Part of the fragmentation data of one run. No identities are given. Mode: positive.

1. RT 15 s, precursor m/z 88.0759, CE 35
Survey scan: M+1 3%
88.076	999
70.066	236

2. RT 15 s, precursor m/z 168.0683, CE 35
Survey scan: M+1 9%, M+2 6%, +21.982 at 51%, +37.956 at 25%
168.068	999
123.011	92
75.238	46

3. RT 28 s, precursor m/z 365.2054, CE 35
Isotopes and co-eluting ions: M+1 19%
193.133	999
156.131	47
133.099	49
67.920	40

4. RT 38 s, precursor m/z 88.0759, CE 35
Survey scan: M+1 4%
88.076	999
71.002	12
70.066	228
56.926	9

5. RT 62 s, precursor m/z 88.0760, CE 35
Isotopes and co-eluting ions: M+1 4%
88.076	999
70.066	231
69.003	9

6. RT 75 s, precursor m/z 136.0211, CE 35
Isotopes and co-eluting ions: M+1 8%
136.021	999
83.927	41

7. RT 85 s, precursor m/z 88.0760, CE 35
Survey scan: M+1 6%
88.076	999
80.369	12
70.066	239
61.316	13
52.529	12

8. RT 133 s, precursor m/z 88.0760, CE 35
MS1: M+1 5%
72.081	999
70.066	98
58.978	39
55.960	35

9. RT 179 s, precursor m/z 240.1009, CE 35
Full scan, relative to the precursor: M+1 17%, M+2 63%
240.101	999
194.136	9

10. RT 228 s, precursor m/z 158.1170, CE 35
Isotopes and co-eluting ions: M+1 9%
158.144	6
158.138	5
158.117	999
158.090	6

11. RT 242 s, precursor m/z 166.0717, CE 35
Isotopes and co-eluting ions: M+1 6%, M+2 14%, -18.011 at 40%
166.072	999
149.046	29
142.061	18
120.081	495

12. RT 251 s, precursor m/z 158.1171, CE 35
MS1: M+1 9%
158.117	999

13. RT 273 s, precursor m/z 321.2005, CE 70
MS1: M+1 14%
85.029	999
60.081	66

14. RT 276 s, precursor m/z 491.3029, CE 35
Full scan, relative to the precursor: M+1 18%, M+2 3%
257.147	451
140.068	999

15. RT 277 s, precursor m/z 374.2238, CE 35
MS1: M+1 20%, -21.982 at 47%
257.146	62
140.068	999

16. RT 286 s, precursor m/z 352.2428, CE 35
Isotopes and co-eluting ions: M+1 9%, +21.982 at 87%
118.086	999

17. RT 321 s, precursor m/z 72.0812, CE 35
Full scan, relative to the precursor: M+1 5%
72.081	999
57.058	273
56.050	28

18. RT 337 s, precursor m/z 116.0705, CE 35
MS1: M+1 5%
116.071	302
70.066	999

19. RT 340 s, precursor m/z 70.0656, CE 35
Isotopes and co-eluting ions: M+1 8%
70.066	999
68.050	16

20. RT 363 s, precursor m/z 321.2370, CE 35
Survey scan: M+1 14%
160.133	999
101.060	45
60.081	32

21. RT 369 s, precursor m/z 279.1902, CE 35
162.112	999
103.039	33

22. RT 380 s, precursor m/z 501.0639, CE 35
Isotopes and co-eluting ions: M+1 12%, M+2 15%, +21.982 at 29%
126.022	999

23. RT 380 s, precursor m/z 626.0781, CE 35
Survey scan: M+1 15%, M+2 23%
251.036	185
126.022	999

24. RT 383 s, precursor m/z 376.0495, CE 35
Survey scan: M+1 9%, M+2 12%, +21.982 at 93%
126.022	999

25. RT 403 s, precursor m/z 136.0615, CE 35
136.062	999
119.035	16

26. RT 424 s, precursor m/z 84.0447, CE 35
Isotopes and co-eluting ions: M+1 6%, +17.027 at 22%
84.045	999
56.050	73

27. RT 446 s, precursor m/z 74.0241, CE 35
61.911	999
57.462	870
57.379	943
52.118	843
51.877	769
51.500	831

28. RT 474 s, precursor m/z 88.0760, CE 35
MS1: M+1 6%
74.971	35
72.081	999
71.196	42
70.066	81
67.102	49
58.218	39

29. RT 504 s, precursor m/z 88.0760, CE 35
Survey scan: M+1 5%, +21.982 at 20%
82.936	44
78.250	49
72.081	999
70.066	61
62.727	40
51.255	42

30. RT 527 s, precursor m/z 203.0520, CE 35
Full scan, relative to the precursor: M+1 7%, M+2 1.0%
203.052	999
96.778	46
91.239	62
91.234	67
82.456	42
81.045	50
65.745	54
63.659	47

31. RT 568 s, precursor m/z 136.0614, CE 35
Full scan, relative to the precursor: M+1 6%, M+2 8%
136.062	999
119.035	14

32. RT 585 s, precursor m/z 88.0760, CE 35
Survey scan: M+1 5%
88.076	999
70.066	255
67.895	11

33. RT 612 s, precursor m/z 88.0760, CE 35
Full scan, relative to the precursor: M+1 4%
88.076	999
70.066	280

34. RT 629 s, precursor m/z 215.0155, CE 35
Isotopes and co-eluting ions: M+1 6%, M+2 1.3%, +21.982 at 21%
215.016	999
207.344	445
164.623	441
125.524	388
120.738	347
85.851	358
85.539	352
83.181	422
68.511	341
59.771	343

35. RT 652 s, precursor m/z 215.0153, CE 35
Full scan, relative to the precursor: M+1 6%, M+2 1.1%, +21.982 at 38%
215.015	999
151.177	659
73.927	598
64.992	534

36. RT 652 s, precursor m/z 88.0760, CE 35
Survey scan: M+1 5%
88.076	999
70.066	242

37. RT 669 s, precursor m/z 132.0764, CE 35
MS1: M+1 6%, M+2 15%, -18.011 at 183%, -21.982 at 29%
132.077	986
90.055	999

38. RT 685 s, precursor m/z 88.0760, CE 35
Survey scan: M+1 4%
88.076	999
70.066	250

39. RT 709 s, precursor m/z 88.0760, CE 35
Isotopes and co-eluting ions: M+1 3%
88.076	999
70.066	253
50.922	9

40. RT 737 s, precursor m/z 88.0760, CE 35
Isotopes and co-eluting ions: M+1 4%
88.076	999
70.066	249
63.899	10

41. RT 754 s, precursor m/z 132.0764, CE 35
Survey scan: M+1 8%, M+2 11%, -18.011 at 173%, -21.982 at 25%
132.077	739
90.055	999
70.018	192
64.063	206
58.022	213

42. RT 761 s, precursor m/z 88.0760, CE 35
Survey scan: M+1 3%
88.076	999
70.066	269

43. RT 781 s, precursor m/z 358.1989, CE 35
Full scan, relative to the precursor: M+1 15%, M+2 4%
212.095	999

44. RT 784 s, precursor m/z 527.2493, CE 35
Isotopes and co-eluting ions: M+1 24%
285.048	58
214.268	50
191.076	999
50.013	41

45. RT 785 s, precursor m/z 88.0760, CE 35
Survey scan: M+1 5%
88.076	999
70.066	234
62.923	9

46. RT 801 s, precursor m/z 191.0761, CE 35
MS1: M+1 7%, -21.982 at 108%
191.076	999
150.027	52
130.902	49
84.081	78

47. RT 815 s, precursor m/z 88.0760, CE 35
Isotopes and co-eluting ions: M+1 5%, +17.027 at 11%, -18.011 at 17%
88.076	999
70.066	242

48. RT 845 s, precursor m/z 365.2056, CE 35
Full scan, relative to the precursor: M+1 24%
216.599	59
213.542	59
193.133	999
148.325	52
100.834	53
95.599	48
91.236	65

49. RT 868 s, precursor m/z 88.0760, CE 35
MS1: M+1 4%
88.076	999
70.066	255

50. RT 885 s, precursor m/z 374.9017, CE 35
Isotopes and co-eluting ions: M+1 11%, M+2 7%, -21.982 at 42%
274.240	999
200.986	899
179.232	930
52.018	702

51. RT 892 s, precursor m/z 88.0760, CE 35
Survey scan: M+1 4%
88.076	999
70.066	254
63.063	10
60.045	11

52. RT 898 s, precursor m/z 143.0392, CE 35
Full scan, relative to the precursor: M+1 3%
143.039	553
120.024	999
102.013	30
97.008	159

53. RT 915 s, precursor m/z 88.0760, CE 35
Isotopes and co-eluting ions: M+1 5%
88.076	999
70.066	248

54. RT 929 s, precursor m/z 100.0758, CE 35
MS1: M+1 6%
100.076	999
95.746	34
87.467	39
84.525	32
83.086	37
70.804	33
67.229	31
58.613	37
53.177	28

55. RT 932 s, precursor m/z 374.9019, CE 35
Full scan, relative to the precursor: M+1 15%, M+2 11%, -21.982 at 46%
208.717	508
135.089	460
132.814	509
106.795	424
91.236	999
58.374	473
56.541	360
55.897	359
53.990	388
51.316	383

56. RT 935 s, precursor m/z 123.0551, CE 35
123.055	999
81.070	326

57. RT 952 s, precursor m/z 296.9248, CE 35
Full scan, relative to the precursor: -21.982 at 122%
296.925	173
278.916	999
196.135	188
142.009	146

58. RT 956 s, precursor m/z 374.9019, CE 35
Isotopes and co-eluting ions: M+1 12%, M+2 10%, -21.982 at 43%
159.202	845
140.577	818
120.943	769
102.289	857
91.235	999
82.459	831
67.106	828
64.525	675
59.574	713
51.155	706

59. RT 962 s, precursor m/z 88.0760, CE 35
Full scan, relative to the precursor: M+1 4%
88.076	999
73.987	12
70.066	259

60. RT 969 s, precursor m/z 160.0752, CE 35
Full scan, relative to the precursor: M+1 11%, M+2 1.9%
141.408	224
139.028	273
123.727	222
103.154	208
103.039	999
60.081	288

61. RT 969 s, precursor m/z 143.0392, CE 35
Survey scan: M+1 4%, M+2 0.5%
143.039	611
120.024	999
102.013	76
97.008	153
78.998	31

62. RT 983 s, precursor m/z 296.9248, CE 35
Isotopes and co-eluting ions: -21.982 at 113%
296.926	488
278.915	999
163.871	196
161.993	171

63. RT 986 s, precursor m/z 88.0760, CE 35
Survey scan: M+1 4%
88.076	999
81.072	12
70.066	273

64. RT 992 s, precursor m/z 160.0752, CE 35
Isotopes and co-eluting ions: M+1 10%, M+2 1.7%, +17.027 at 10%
110.089	306
103.039	999
85.028	283
60.081	409

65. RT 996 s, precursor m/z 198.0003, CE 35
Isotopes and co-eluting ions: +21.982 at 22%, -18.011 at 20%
198.001	999
174.985	743
102.569	87
101.171	72
91.237	88
81.581	69
76.143	75
55.405	61
55.217	60
52.271	73

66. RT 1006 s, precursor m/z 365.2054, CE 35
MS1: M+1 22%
323.048	61
193.133	999
118.122	52
103.039	66

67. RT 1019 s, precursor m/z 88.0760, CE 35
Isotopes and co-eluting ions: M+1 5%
88.076	999
70.066	225
56.021	9

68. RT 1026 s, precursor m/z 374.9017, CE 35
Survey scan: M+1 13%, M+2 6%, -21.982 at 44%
276.097	852
95.001	878
74.873	999
59.983	787

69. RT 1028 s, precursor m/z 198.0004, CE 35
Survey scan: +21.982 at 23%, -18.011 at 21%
198.001	999
185.940	84
174.985	934
124.164	89

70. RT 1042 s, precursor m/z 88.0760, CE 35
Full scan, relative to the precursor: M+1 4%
88.076	999
70.066	224

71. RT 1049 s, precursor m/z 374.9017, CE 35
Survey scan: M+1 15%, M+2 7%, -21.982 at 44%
164.920	644
155.255	795
96.108	626
91.630	675
91.235	999
87.220	623
79.756	727
65.308	553
60.054	589
54.163	648

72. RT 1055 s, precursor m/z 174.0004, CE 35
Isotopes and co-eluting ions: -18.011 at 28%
174.001	999
159.175	261
122.673	304
92.102	248
72.291	230
63.194	231
59.372	230
56.871	234

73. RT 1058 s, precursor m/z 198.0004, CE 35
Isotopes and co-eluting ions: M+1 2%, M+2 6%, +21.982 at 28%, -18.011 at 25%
198.001	999
175.000	113
174.985	620
152.107	62
118.082	59

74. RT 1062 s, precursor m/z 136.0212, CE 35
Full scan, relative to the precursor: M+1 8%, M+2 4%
136.021	999
83.660	44
76.845	44

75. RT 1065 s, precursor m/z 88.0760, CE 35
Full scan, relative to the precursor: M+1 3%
88.076	999
77.912	13
70.066	231
51.044	10

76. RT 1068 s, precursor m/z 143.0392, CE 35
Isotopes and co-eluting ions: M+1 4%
143.039	699
120.024	999
102.013	61
97.008	164

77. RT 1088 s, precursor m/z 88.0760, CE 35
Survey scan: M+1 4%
88.076	999
70.066	222
68.050	13
57.021	11

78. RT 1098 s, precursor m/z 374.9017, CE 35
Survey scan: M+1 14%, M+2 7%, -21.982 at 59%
347.488	868
281.395	788
227.184	769
183.927	999
110.057	823
97.643	801
91.235	953
80.771	702
80.212	839

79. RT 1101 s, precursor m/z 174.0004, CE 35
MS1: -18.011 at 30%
174.001	999
142.758	389
81.656	328
73.151	313

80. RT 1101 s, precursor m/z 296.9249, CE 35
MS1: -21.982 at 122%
296.925	243
278.915	999
211.064	131
130.059	109

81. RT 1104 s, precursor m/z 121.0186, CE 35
95.086	744
81.070	754
77.453	619
67.055	999
54.279	502

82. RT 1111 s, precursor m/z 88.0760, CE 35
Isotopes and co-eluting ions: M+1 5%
88.076	999
70.066	265

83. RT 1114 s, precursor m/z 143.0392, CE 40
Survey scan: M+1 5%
143.039	691
120.024	999
102.013	75
97.008	208
78.997	33

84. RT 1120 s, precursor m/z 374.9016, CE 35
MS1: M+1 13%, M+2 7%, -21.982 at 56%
345.425	689
338.881	999
159.635	584
68.054	542
61.224	526
50.544	504

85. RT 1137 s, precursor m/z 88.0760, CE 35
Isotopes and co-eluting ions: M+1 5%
88.076	999
70.066	227
59.938	11

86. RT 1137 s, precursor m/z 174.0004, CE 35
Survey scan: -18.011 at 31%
174.001	999
160.747	436
134.232	333
127.347	416
124.299	342
105.505	347
104.172	359
90.654	368
71.398	364
51.823	364

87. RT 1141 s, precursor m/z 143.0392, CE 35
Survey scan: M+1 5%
143.039	747
120.024	999
102.013	86
97.008	133

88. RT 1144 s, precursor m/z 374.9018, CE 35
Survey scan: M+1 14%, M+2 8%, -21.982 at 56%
338.881	999
308.544	524
270.464	495
204.070	436
172.195	429
97.148	424
91.236	597
54.227	310

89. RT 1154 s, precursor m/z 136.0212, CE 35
136.021	999
77.097	38
74.866	38
65.290	32

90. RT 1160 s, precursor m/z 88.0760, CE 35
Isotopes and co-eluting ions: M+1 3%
88.076	999
82.963	9
74.072	8
70.066	239
69.879	9

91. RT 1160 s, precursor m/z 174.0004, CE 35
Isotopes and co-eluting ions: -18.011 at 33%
174.001	999
152.462	413
151.202	397
110.148	462
61.577	454
58.201	347

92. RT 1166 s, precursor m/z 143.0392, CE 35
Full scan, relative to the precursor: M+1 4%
143.039	637
120.024	999
102.013	54
97.008	130

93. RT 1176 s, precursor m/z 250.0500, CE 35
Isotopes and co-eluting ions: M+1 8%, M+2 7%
250.053	853
160.967	999
106.142	558
104.139	581
104.103	532

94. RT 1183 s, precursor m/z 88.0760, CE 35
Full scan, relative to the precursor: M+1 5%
88.076	999
70.066	228
50.007	8

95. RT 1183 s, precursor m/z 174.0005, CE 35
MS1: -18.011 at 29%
174.001	999
139.742	353
93.316	312
91.236	439
72.053	254

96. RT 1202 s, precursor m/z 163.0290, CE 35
163.029	999
158.145	230
145.065	252
145.019	536
143.039	271
140.013	642
122.003	310
121.849	218
120.024	316
92.862	217

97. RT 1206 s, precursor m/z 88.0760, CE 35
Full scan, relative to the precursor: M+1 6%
88.076	999
70.066	244

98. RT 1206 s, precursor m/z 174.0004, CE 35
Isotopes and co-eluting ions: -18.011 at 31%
174.001	999
131.040	410
61.004	274

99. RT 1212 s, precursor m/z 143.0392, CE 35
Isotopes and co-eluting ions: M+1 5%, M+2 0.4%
143.039	694
120.024	999
102.013	61
97.008	138

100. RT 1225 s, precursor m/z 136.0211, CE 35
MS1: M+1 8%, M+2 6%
136.021	999
130.872	37
91.054	45

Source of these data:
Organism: Mus musculus
MS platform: Thermo Q Exactive Orbitrap
Method: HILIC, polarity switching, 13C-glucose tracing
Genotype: wild type
Material: placenta
Run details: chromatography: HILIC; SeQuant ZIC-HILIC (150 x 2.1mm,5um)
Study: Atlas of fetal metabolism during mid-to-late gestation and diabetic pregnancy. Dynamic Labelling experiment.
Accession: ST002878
